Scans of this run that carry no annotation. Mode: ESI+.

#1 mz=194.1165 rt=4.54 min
115.998 80
161.066 93
170.962 93
170.983 100
175.112 32
188.002 77
194.119 84

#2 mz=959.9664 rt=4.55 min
166.149 40
203.045 85
228.906 78
250.194 69
321.273 63
403.404 88
425.163 49
427.025 49
430.112 66
435.098 46
464.090 40
558.791 100
604.911 81
619.252 57
658.127 49
666.430 41
678.989 54
679.383 59
689.801 51
704.608 69
713.963 57
726.843 63
738.292 85
756.202 54
757.143 44
770.008 59
776.115 59
789.994 59
796.701 53
828.055 66
835.146 84
877.368 91
912.092 49
921.998 40
924.126 41
957.982 63

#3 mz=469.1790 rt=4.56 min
99.100 24
133.069 34
202.120 26
241.156 22
250.025 22
264.906 25
283.114 20
285.138 21
287.159 21
298.166 32
307.106 37
310.960 24
319.121 35
319.171 25
321.052 26
321.202 22
337.095 27
341.022 39
356.908 35
357.219 20
361.088 21
368.347 21
383.034 28
388.873 23
400.224 38
400.284 39
411.111 25
413.747 20
419.044 24
428.139 30
430.223 20
444.889 22
451.192 20
466.972 32
467.316 32
469.182 100

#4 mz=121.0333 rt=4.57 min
97.031 93
104.009 80
105.072 100
105.920 75
111.044 99
118.010 100
119.029 74
121.030 77

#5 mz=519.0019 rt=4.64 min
133.062 38
149.087 38
173.045 68
189.050 42
229.930 52
231.107 44
249.896 49
259.118 40
267.166 39
269.142 35
271.171 55
307.155 48
311.178 49
318.852 39
318.923 36
358.890 52
361.183 44
368.985 62
372.963 36
376.063 44
398.393 44
408.057 37
408.230 56
444.114 39
461.853 36
475.309 39
476.041 44
493.014 46
498.969 50
502.946 53
504.182 80
507.490 100
507.544 41
510.010 73
510.994 36
518.997 48

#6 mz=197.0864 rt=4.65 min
98.896 81
115.950 62
133.971 48
147.123 75
153.023 22
157.125 26
162.011 81
162.115 77
163.147 70
164.060 100
174.994 51
176.993 51
182.977 51
186.085 100
187.865 20
193.039 19
195.080 90

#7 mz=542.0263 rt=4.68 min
111.044 30
175.989 20
229.965 25
238.941 21
247.934 24
252.940 22
254.968 22
256.962 20
275.925 22
283.030 20
304.991 21
318.095 31
325.298 21
337.102 21
341.918 20
341.985 22
395.479 26
404.219 22
443.033 28
451.492 25
453.989 30
460.171 26
489.999 25
498.486 58
498.564 22
499.483 29
507.501 100
507.991 44
508.512 20
509.973 29
509.991 25
510.001 39
510.490 28
519.013 21
521.507 22
540.259 20

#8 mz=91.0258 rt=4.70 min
79.017 49
81.633 7
88.021 100
88.108 5
88.408 8
89.172 4

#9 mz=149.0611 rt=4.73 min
89.955 53
105.033 48
132.003 100

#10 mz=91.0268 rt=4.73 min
78.817 32
79.019 30
80.532 21
85.515 30
86.025 33
88.024 100

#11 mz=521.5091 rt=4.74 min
95.011 30
123.120 25
168.977 32
178.873 23
231.049 26
278.955 29
280.887 37
282.108 25
306.977 23
323.651 26
337.102 37
343.118 24
384.744 25
395.474 30
400.280 31
404.483 29
404.975 25
408.832 34
420.119 29
427.038 29
454.932 26
459.105 39
471.126 34
478.051 31
481.225 35
481.508 39
489.480 26
492.590 25
498.494 100
500.995 29
502.166 26
507.497 56
507.969 26
515.357 29
519.310 35
519.331 36

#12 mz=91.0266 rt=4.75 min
79.018 57
79.032 60
88.003 42
88.022 100

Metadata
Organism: Homo sapiens
Mass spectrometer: maXis
Run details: method: C18 reverse phase, ESI positive, maXis Impact HD; material: skin swab, pinky finger; extract: ethanol-water (1:1)
Project: Forensic study, swabs of hands and objects, 80 volunteers.
Keywords: Forensic, Objects, Human habitat, Hands, Skin, Swab
Accession: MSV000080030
